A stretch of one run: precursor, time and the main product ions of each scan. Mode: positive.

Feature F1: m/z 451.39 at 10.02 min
mass/charge  RelativeIntensity
451.38  999
413.27  139
226.95  94
251.00  53
301.22  51
122.97  50
448.30  49
332.61  48
419.26  47
419.38  44
242.92  43
119.70  42
216.92  41
249.92  41
298.80  41
311.10  40
341.24  39
383.10  39

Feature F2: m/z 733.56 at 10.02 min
mass/charge  RelativeIntensity
733.54  999
430.92  163
286.32  109
428.98  105
295.94  103
703.55  101
329.26  99
175.95  97
249.96  95
395.30  91
526.83  91
235.12  89
424.90  89
386.85  87
414.97  87
228.95  80
498.90  80
733.21  78

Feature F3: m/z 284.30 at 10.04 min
mass/charge  RelativeIntensity
284.30  999
266.28  18
268.30  13
279.60  12
61.19  11
284.04  11
72.23  10
138.76  10
269.30  10
284.38  10
98.92  10
244.90  10
92.91  10
133.94  10
123.12  9
207.20  9
161.87  9
259.03  9

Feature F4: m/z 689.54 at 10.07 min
mass/charge  RelativeIntensity
689.51  999
226.95  130
573.47  100
58.41  93
301.07  87
158.96  77
183.05  77
310.96  77
321.85  77
454.86  75
687.31  75
385.18  74
305.18  72
444.46  72
685.47  72
252.87  71
328.89  71
492.67  71

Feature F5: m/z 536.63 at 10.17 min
mass/charge  RelativeIntensity
536.61  999
536.58  619
495.29  190
268.30  100
535.04  93
496.29  88
404.82  80
336.91  77
262.90  75
284.33  75
533.36  72
533.84  71
268.85  69
284.81  69
179.79  67
265.96  67
284.30  67
285.34  67

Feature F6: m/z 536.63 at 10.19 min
mass/charge  RelativeIntensity
536.61  999
495.30  190
284.30  160
533.33  138
489.80  107
186.12  102
350.97  99
406.09  94
284.33  92
186.90  86
285.33  77
330.82  77
243.28  74
308.46  71
200.86  69
285.30  69
335.31  69
424.77  69

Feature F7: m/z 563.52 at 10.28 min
mass/charge  RelativeIntensity
563.50  999
226.95  378
430.91  331
158.96  234
362.93  166
159.97  100
359.83  89
69.64  79
139.14  79
429.18  76
153.05  74
312.02  74
532.86  74
232.92  71
239.04  71
221.12  69
332.57  68
188.71  66

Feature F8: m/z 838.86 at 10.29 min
mass/charge  RelativeIntensity
226.95  999
566.89  359
702.87  304
362.92  174
158.96  142
498.90  129
135.06  113
430.90  113
450.70  111
634.88  107
249.15  103
306.84  103
363.93  103
292.92  92
352.89  88
430.30  88
569.88  88
151.15  86

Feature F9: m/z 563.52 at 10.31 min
mass/charge  RelativeIntensity
563.50  999
226.95  299
362.93  256
430.92  141
158.96  130
561.27  87
90.99  77
362.85  77
296.15  76
516.63  72
354.10  71
561.47  71
532.35  69
288.92  67
290.91  67
560.39  67
561.40  67
224.23  66

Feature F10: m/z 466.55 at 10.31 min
mass/charge  RelativeIntensity
466.54  999
243.30  153
466.32  141
266.19  119
254.89  93
403.08  93
404.28  91
463.30  91
466.60  87
308.33  81
226.95  79
265.95  79
272.92  77
294.94  77
327.95  77
384.23  75
246.12  69

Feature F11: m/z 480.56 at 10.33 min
mass/charge  RelativeIntensity
480.55  999
371.11  67
398.13  61
62.41  58
323.12  57
445.79  55
433.80  50
480.34  48
312.20  47
476.50  47
309.91  46
480.28  46
480.63  42
305.63  40
449.56  40
439.30  36

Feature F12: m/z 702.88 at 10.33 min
mass/charge  RelativeIntensity
226.95  999
430.91  493
362.92  406
498.90  320
158.97  152
566.89  132
388.86  107
499.90  102
431.92  100
299.95  96
200.95  94
378.10  94
263.12  92
158.99  88
288.93  85
572.42  83
598.89  83
386.84  77

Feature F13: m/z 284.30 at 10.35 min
mass/charge  RelativeIntensity
284.29  999
129.26  26
216.92  20
218.75  20
142.51  20
184.89  20
266.30  20
73.18  19
93.54  19
62.38  18
76.03  18
139.12  18
172.97  18
111.43  17
239.12  17
265.25  17
268.26  17
218.91  17

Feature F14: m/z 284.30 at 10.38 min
mass/charge  RelativeIntensity
284.29  999
284.10  41
241.44  39
264.90  35
123.55  33
202.97  31
125.13  30
193.87  30
214.21  29
266.28  29
281.46  28

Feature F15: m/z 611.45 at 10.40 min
mass/charge  RelativeIntensity
611.42  999
158.96  117
543.04  59
588.50  58
474.97  57
393.93  56
608.30  53
214.15  51
362.94  49
577.39  48
600.98  48
268.31  47
271.05  46
353.10  45
492.55  45
271.00  44
609.09  44
242.93  43

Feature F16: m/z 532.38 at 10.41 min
mass/charge  RelativeIntensity
226.96  999
530.37  571
158.96  481
329.24  421
377.25  390
284.29  360
465.29  330
529.42  330
136.19  323
529.37  323
270.32  315
298.92  315
465.25  315
326.34  308
530.78  300
532.55  300
243.94  293
326.92  285

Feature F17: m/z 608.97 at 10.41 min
mass/charge  RelativeIntensity
606.42  999
608.87  951
369.70  749
193.61  725
173.15  606
243.68  606
608.96  606
606.91  571
200.95  559
430.91  559
252.87  523
367.35  523
564.97  523
607.39  523
607.20  511
132.99  500
472.91  500
473.91  500

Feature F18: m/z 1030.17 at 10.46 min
mass/charge  RelativeIntensity
494.56  999
495.57  283
226.95  174
523.59  164
362.93  144
1028.62  119
348.23  91
430.91  91
883.74  90
495.62  86
498.20  86
422.89  84
483.87  82
158.97  80
890.95  80
926.57  80
148.00  79
321.86  79

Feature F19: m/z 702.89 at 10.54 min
mass/charge  RelativeIntensity
226.95  999
430.91  933
498.90  357
158.96  271
431.91  149
566.89  145
294.94  135
362.93  112
266.68  94
420.21  89
444.89  87
494.57  87
160.97  84
207.09  84
702.87  84
434.95  82
699.99  82
419.33  80

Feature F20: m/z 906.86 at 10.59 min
mass/charge  RelativeIntensity
226.95  999
770.86  281
158.96  255
634.88  245
362.93  190
566.89  173
430.91  167
702.87  165
494.57  141
430.96  118
295.94  108
566.24  108
479.86  100
770.73  98
608.87  96
808.32  94
388.89  90
702.95  90

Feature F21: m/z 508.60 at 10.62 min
mass/charge  RelativeIntensity
508.58  999
371.16  275
506.56  158
442.33  131
262.86  126
306.89  121
505.67  121
174.03  117
160.98  115
226.24  112
116.89  110
158.96  103
506.33  101
203.04  99
470.29  99
311.55  96
504.81  96
466.55  94

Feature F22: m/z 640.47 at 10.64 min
mass/charge  RelativeIntensity
640.44  999
226.95  104
640.61  57
573.15  49
214.15  44
638.46  44
507.90  43
473.83  38
553.46  36
388.79  36
444.86  34
629.44  34
509.74  33
593.61  32
638.79  32
404.92  31
611.42  31
122.05  30

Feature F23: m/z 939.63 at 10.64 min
mass/charge  RelativeIntensity
939.59  999
226.95  327
522.60  278
770.85  160
771.86  134
362.93  133
430.91  129
523.60  118
528.31  96
400.80  91
498.92  91
669.08  89
870.88  89
226.57  87
583.89  87
158.96  84
566.89  84
58.48  82

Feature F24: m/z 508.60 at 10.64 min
mass/charge  RelativeIntensity
508.58  999
226.95  223
371.16  136
506.56  109
439.15  107
306.89  100
184.89  98
441.29  98
329.25  96
241.17  88
307.87  88
308.89  83
216.84  81
493.57  81
281.13  77
271.15  76
405.72  76
440.14  76

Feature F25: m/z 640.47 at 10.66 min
mass/charge  RelativeIntensity
640.44  999
226.95  70
301.17  51
373.39  49
599.05  48
237.26  43
124.25  42
638.48  42
188.98  41
313.20  41
552.75  41
638.61  40
298.32  40
311.30  40
330.24  40
637.96  40
390.11  39
566.91  39

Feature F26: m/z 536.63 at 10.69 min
mass/charge  RelativeIntensity
536.60  999
284.29  105
492.57  79
254.32  78
200.96  70
534.37  70
523.31  68
413.22  66
533.32  64
284.80  62
340.35  62
170.37  59
371.16  59
285.30  57
236.26  55
326.17  55
536.33  55
260.80  53

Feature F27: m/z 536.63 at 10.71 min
mass/charge  RelativeIntensity
536.61  999
536.58  800
284.29  145
226.95  84
492.55  81
142.17  62
536.37  61
265.96  58
533.35  56
471.78  52
534.85  49
285.29  48
440.96  47
441.32  46
158.96  45
203.69  45
520.53  45
526.60  45

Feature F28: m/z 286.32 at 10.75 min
mass/charge  RelativeIntensity
286.31  999
284.29  263
284.33  78
220.94  64
268.30  62
243.90  59
242.84  57
250.41  57
268.26  57
223.92  56
56.88  54
241.40  54
264.89  53
286.38  53
200.82  52
265.72  48
284.24  47
248.90  43

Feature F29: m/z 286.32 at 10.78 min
mass/charge  RelativeIntensity
286.31  999
284.30  134
284.34  84
220.90  67
143.73  54
243.88  52
216.92  50
131.16  44
249.86  44
130.12  40
245.12  40
283.88  37
99.87  36
242.05  36
48.24  35
192.87  35
261.90  35
268.30  35

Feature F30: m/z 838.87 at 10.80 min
mass/charge  RelativeIntensity
226.95  999
566.89  412
702.86  245
634.88  220
430.91  182
362.93  118
838.85  117
158.96  113
770.87  105
703.86  88
274.68  73
294.94  66
415.48  65
498.90  64
701.69  64
242.91  63
107.97  61
567.88  61

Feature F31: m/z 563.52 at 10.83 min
mass/charge  RelativeIntensity
563.50  999
362.93  437
226.95  397
430.92  201
158.97  179
561.34  138
294.94  137
563.60  127
142.16  98
284.82  83
284.30  79
464.51  79
560.58  79
494.14  78
561.52  78
386.05  76
560.39  74
431.92  71

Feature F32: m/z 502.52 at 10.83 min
mass/charge  RelativeIntensity
502.50  999
226.95  252
388.85  176
320.86  149
184.89  135
499.36  125
252.87  107
502.33  83
500.52  70
179.05  68
330.99  68
365.52  67
442.30  65
371.16  64
489.22  60
362.88  55
293.93  54
301.17  54

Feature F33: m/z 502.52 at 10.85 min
mass/charge  RelativeIntensity
502.50  999
502.36  185
226.95  154
252.88  146
499.27  133
352.81  130
158.97  120
371.16  114
362.93  107
184.89  96
498.81  96
185.91  94
226.98  89
306.90  89
500.51  84
386.87  83
163.01  81
298.86  78

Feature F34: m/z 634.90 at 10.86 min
mass/charge  RelativeIntensity
226.95  999
362.92  465
430.91  394
158.96  351
432.91  121
499.99  119
294.93  113
536.59  111
362.97  108
90.98  100
499.92  96
634.77  94
347.00  92
231.20  90
498.89  88
48.50  86
226.87  85
371.16  83

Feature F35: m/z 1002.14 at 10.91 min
mass/charge  RelativeIntensity
522.60  999
523.60  709
226.95  274
524.61  178
494.57  155
498.91  152
430.92  142
362.93  139
320.86  133
158.96  130
524.82  130
471.29  113
522.47  111
388.86  104
447.97  102
683.12  100
864.77  94
149.75  92

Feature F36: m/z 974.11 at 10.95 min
mass/charge  RelativeIntensity
494.56  999
495.57  433
362.93  272
498.90  236
430.92  192
496.57  178
226.95  155
702.86  123
838.84  122
839.85  82
438.50  69
946.67  62
330.22  56
634.88  56
315.11  52
537.65  50
522.60  49
207.34  47

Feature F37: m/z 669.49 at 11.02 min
mass/charge  RelativeIntensity
669.46  999
226.95  174
430.91  106
362.93  104
158.96  69
498.90  44
363.58  38
640.44  33
566.89  32
666.46  30
659.98  29
471.41  28
649.07  27
669.33  27
106.96  27
256.06  27
447.89  27
330.24  26

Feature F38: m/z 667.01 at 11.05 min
mass/charge  RelativeIntensity
226.95  999
362.92  544
430.91  268
634.87  256
364.93  196
665.46  187
431.92  181
294.95  166
663.46  166
158.97  164
665.50  164
498.90  161
634.33  161
87.49  158
618.74  152
663.76  152
636.39  146
498.85  143

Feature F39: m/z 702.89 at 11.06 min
mass/charge  RelativeIntensity
430.91  999
226.95  630
362.93  288
498.90  273
566.89  243
158.96  239
669.46  179
669.97  170
362.96  98
294.94  97
698.98  89
150.14  62
431.91  62
433.93  60
683.69  59
634.88  57
665.39  57
229.87  56

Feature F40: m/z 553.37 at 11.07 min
mass/charge  RelativeIntensity
497.28  999
498.28  378
553.38  201
551.63  126
551.34  122
553.33  97
550.63  93
441.22  91
551.58  83
553.61  80
499.28  71
226.95  66
139.18  61
442.23  61
497.42  61
421.33  57
362.93  55
496.53  52

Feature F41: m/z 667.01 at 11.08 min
mass/charge  RelativeIntensity
226.95  999
362.93  650
158.96  642
430.91  423
666.70  394
667.00  345
498.91  323
663.46  234
185.13  219
500.90  219
667.06  189
389.17  186
543.89  182
664.31  182
664.81  182
235.12  178
301.22  178
499.91  178

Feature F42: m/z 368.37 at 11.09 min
mass/charge  RelativeIntensity
368.35  999
282.31  556
326.34  459
283.32  279
309.34  160
368.43  120
308.34  100
184.89  83
281.53  71
298.31  71
324.32  69
121.22  67
247.77  64
110.38  63
176.82  63
173.30  61
206.57  61
301.17  59

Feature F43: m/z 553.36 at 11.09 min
mass/charge  RelativeIntensity
497.28  999
498.28  328
550.62  193
499.28  106
441.22  97
553.37  96
442.23  88
551.63  75
494.57  59
538.30  56
348.29  54
299.31  50
471.97  50
298.92  47
472.37  43
371.16  42
158.96  41
164.71  41

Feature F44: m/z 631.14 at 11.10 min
mass/charge  RelativeIntensity
226.95  999
430.91  405
631.12  320
362.93  255
158.96  231
498.90  177
631.43  111
226.77  102
629.06  102
606.93  96
132.99  90
631.23  88
565.51  80
566.89  80
425.14  75
197.11  73
446.88  73
174.03  72

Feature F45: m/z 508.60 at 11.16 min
mass/charge  RelativeIntensity
508.58  999
506.57  325
439.15  113
268.29  110
508.66  97
242.93  85
508.93  85
437.24  80
184.89  79
270.31  72
508.77  72
371.16  71
414.22  71
124.35  69
286.15  69
306.89  69
254.28  67
466.40  67

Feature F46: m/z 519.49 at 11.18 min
mass/charge  RelativeIntensity
519.47  999
270.31  181
320.86  46
226.95  44
480.45  34
403.04  33
386.17  33
469.70  33
211.89  31
284.30  29
264.92  28
360.80  28
242.93  27
472.90  27
477.78  27
517.35  27
227.02  26
489.49  26

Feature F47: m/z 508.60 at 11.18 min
mass/charge  RelativeIntensity
508.58  999
371.16  177
506.56  129
508.50  92
360.33  90
439.14  84
326.34  81
485.01  76
506.53  76
301.22  71
441.31  71
269.32  68
436.46  68
178.17  66
289.68  66
467.18  66
508.28  64
159.97  63

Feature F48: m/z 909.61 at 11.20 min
mass/charge  RelativeIntensity
226.95  999
890.56  417
362.93  247
909.65  238
893.57  232
430.91  209
892.56  207
634.88  196
891.57  170
909.59  165
771.86  154
498.90  147
702.87  143
859.53  114
862.56  107
158.96  100
519.51  100
770.85  100

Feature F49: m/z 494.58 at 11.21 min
mass/charge  RelativeIntensity
494.57  999
226.95  26
270.32  14
242.28  13
158.96  8
362.93  7

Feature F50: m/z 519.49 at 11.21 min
mass/charge  RelativeIntensity
519.47  999
270.32  126
517.37  88
184.89  60
243.94  57
255.09  57
513.77  52
516.16  46
158.96  42
367.96  42
245.27  39
345.73  39
467.91  39
280.30  38
488.34  38
271.31  37
519.37  37
268.30  36

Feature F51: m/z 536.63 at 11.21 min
mass/charge  RelativeIntensity
536.61  999
521.58  119
536.68  75
284.33  60
533.29  54
503.31  53
288.21  52
256.27  47
221.68  46
535.00  46
325.81  45
404.92  45
471.79  45
297.28  44
254.28  43
284.30  43
158.96  42
231.90  42

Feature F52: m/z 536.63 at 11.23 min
mass/charge  RelativeIntensity
536.61  999
492.55  81
534.59  80
336.93  72
520.60  71
494.56  63
240.28  53
281.13  50
340.37  50
312.37  48
110.12  45
264.93  45
277.16  43
422.15  43
265.96  42
244.20  41
363.93  41
275.20  40

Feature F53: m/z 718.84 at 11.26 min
mass/charge  RelativeIntensity
718.81  999
226.95  525
716.80  262
158.96  237
362.93  156
441.36  144
498.92  126
515.88  126
447.90  124
327.24  122
369.16  117
135.00  115
405.98  113
279.51  104
448.92  101
491.88  101
545.38  101
662.29  99

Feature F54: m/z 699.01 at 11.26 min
mass/charge  RelativeIntensity
226.95  999
698.99  810
430.91  393
498.91  318
566.89  273
158.96  244
294.94  160
362.93  146
447.90  129
567.91  124
627.37  122
69.11  113
277.37  113
696.54  113
429.13  109
698.71  109
431.91  104
669.49  102

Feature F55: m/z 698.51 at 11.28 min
mass/charge  RelativeIntensity
226.95  999
430.91  715
698.48  666
362.93  354
566.90  348
698.59  275
158.97  237
634.87  147
696.64  135
502.89  132
698.20  132
696.73  126
698.68  124
629.39  117
187.43  113
132.27  111
274.19  105
294.94  105

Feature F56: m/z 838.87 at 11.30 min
mass/charge  RelativeIntensity
226.95  999
566.89  408
430.92  333
702.86  205
770.85  155
634.88  148
838.85  108
362.92  102
158.96  77
838.58  76
567.89  72
836.72  71
431.92  69
498.90  66
143.08  65
301.17  55
431.10  53
310.18  49

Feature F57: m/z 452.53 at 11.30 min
mass/charge  RelativeIntensity
452.52  999
242.29  112
371.17  111
212.27  100
450.73  87
261.02  75
385.18  69
180.98  65
386.18  63
450.13  61
269.98  60
187.05  57
228.27  57
214.25  55
184.89  54
226.95  54
414.27  54
153.16  52

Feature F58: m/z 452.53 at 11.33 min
mass/charge  RelativeIntensity
452.52  999
449.36  182
413.26  132
385.18  107
450.36  103
149.53  88
385.21  88
452.29  86
452.34  83
322.86  81
437.43  79
229.27  77
180.83  74
221.08  72
249.07  72
452.81  72
387.14  67
452.62  67

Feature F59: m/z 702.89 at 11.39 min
mass/charge  RelativeIntensity
226.95  999
430.91  825
698.99  596
699.49  343
498.90  325
158.97  238
566.89  238
362.93  227
702.53  128
634.87  122
432.92  119
699.99  116
227.95  112
700.48  110
294.94  103
700.61  91
669.96  90
669.46  88

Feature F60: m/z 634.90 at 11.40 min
mass/charge  RelativeIntensity
226.95  999
362.93  628
158.96  539
430.91  416
227.95  147
498.91  135
632.44  115
566.88  108
194.34  93
415.52  91
144.95  89
161.84  89
634.65  84
156.99  80
546.35  77
567.90  77
591.60  77
616.56  77

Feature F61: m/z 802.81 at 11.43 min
mass/charge  RelativeIntensity
226.95  999
430.91  474
498.91  282
362.93  236
634.87  181
158.97  175
381.34  122
133.09  116
262.37  116
127.14  105
227.95  103
164.33  98
385.20  98
530.82  98
582.88  98
227.17  94
228.95  94
666.83  94

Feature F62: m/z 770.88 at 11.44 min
mass/charge  RelativeIntensity
226.95  999
566.89  392
498.90  352
158.96  327
430.91  290
634.87  285
362.93  217
770.84  84
465.53  80
702.86  80
523.58  78
254.72  75
431.92  75
663.47  75
363.93  73
448.14  73
683.56  73
309.23  72

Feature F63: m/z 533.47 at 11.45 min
mass/charge  RelativeIntensity
226.95  999
533.45  537
158.97  508
284.30  433
398.36  264
533.36  260
533.33  254
533.54  218
504.31  202
284.33  199
453.78  199
399.36  179
271.32  176
531.36  172
351.17  156
153.05  153
294.94  150
188.10  146

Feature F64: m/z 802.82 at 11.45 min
mass/charge  RelativeIntensity
226.95  999
362.92  358
158.96  257
430.92  241
634.88  171
498.90  158
352.90  154
566.89  132
124.46  110
294.94  108
226.99  105
735.48  105
802.48  105
324.18  101
456.84  101
436.84  97
109.10  94
265.14  94

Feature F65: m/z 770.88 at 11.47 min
mass/charge  RelativeIntensity
226.95  999
566.88  386
430.92  350
498.90  245
362.92  227
158.96  203
634.89  170
770.85  146
768.59  127
430.84  97
702.85  83
389.86  76
220.07  70
474.83  70
285.09  69
750.58  69
500.82  67
187.02  66

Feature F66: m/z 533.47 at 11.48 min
mass/charge  RelativeIntensity
533.45  999
226.95  451
533.34  234
398.36  173
533.54  169
284.33  146
158.96  143
531.37  131
531.46  131
531.52  126
227.97  105
496.32  103
530.53  101
397.18  99
106.07  97
531.33  89
353.81  88
431.92  88

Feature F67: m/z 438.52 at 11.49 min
mass/charge  RelativeIntensity
438.50  999
371.16  175
301.18  96
429.67  93
214.26  82
371.01  82
438.24  80
252.88  73
135.05  72
435.36  72
196.21  66
163.03  65
372.26  65
321.15  61
406.72  61
352.18  59
374.16  59
279.19  57

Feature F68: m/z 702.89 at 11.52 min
mass/charge  RelativeIntensity
226.95  999
430.92  750
362.93  463
158.96  316
698.99  194
498.90  178
699.49  144
294.94  105
634.87  103
566.88  102
699.98  88
702.55  87
200.95  85
700.48  82
698.75  69
147.85  68
563.73  68
90.98  67

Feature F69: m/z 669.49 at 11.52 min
mass/charge  RelativeIntensity
226.95  999
669.46  386
158.96  276
362.93  192
669.61  154
363.93  149
524.82  144
430.92  124
566.88  117
124.10  97
667.60  95
537.31  93
631.34  91
667.43  91
498.90  90
294.93  81
650.67  81
194.27  79

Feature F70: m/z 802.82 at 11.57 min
mass/charge  RelativeIntensity
226.95  999
362.93  480
498.91  252
430.91  247
158.96  208
278.22  95
559.55  93
634.88  87
567.90  85
499.92  77
253.14  74
216.93  72
264.14  72
601.20  71
457.17  69
467.51  69
799.68  69
497.89  68

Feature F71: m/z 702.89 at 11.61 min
mass/charge  RelativeIntensity
226.95  999
430.91  764
158.96  508
566.88  338
362.92  315
699.49  206
494.56  113
700.47  111
498.90  109
567.89  103
634.87  101
698.50  100
499.90  98
698.99  97
224.22  93
300.32  92
160.97  82
698.46  82

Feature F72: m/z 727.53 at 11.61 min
mass/charge  RelativeIntensity
685.43  999
686.44  518
727.50  206
687.44  198
226.95  140
724.61  111
727.45  55
320.87  39
688.45  34
686.35  32
705.72  32
504.85  32
498.90  31
646.45  31
725.62  30
457.80  29
54.38  29
192.94  28

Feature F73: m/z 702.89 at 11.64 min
mass/charge  RelativeIntensity
430.91  999
158.96  590
226.95  555
498.89  255
698.98  153
362.93  146
699.49  143
495.26  133
634.87  132
227.96  127
294.94  110
703.04  87
702.87  85
286.52  76
431.92  76
663.45  70
566.89  62
700.50  62

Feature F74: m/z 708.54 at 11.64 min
mass/charge  RelativeIntensity
495.27  999
663.46  890
708.51  788
551.33  578
664.46  537
439.20  471
496.27  279
607.39  252
552.33  225
665.44  178
608.40  118
383.14  109
371.17  102
440.21  91
599.82  88
643.10  88
706.75  84
312.76  78

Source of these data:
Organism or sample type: Cyanobacteria
MS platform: maXis
Preparation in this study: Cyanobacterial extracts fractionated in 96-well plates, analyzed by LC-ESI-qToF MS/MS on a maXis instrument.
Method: LC-ESI-qToF MS/MS, maXis
Dataset: Cyanobacteria
Repository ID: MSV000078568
